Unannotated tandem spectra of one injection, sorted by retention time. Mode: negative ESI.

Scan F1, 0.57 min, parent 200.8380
118.9141;90
159.8360;76
200.8384;100

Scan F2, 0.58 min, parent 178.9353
178.8436;100

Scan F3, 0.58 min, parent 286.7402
286.7396;100

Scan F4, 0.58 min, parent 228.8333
120.9104;100

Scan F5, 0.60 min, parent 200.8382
118.9133;50
120.9118;55
200.8380;100

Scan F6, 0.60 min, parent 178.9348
178.8445;100

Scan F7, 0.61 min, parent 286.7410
123.9604;25
286.7382;100

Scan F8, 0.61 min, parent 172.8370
128.8942;100

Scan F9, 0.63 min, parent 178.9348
100.9269;100

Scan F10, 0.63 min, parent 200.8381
118.9126;63
120.9117;100
200.8366;96

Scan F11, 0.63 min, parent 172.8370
128.8928;100

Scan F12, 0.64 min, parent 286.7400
286.7208;23
286.7410;100

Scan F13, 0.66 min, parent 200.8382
120.9116;100
200.8369;75

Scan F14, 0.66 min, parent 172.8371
128.8923;100

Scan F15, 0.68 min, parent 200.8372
118.9127;100
120.9119;98
200.8359;85

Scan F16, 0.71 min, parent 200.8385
118.9128;36
120.9109;73
200.8396;100

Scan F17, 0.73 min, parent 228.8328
185.8985;100

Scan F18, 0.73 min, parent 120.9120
120.0219;100

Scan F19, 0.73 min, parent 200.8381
118.9151;85
120.9106;100
157.0351;74

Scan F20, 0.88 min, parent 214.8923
170.8443;100
172.8423;88
214.8941;81

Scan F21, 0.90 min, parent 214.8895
170.8446;100
172.8431;56
214.8931;45

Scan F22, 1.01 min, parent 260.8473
120.9120;100
126.9044;20

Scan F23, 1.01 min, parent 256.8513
118.9132;100
120.9105;22
170.8447;10
190.9200;12

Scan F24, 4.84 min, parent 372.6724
160.8435;100

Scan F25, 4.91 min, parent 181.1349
179.8431;87
180.8430;100

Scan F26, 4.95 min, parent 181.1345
118.9401;100

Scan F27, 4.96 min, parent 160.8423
160.8404;100

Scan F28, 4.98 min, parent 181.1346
180.8416;100

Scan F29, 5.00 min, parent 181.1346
180.8435;100

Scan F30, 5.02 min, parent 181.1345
180.8422;100

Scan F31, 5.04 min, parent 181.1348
100.9337;100

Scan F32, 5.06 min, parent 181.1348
149.0588;100

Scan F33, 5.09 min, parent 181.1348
180.8383;100

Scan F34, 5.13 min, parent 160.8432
160.8417;100

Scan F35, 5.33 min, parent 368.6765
158.8449;100
160.8425;44

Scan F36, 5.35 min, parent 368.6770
158.8448;100
160.8439;84

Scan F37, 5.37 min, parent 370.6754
158.8451;74
160.8428;100
162.8439;10
238.7543;7
306.8799;7

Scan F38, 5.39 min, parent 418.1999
126.9043;46
158.8463;27
160.8425;49
190.0993;60
201.1131;23
220.9101;34
252.0894;28
418.2032;100

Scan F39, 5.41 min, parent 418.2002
126.9047;77
145.0520;23
158.8435;35
163.0891;71
190.0972;100
199.0998;54
252.0899;26
310.1279;30
310.1351;24
337.0536;24
418.2026;73

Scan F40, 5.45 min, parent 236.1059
177.0961;74
192.1176;100

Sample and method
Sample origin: Asparagopsis taxiformis
MS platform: Bruker timsTOF
Sample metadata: sampling year: 2023; material: gametophyte thalli; time: Spring; temp: 21; site: Shikmona
Dataset: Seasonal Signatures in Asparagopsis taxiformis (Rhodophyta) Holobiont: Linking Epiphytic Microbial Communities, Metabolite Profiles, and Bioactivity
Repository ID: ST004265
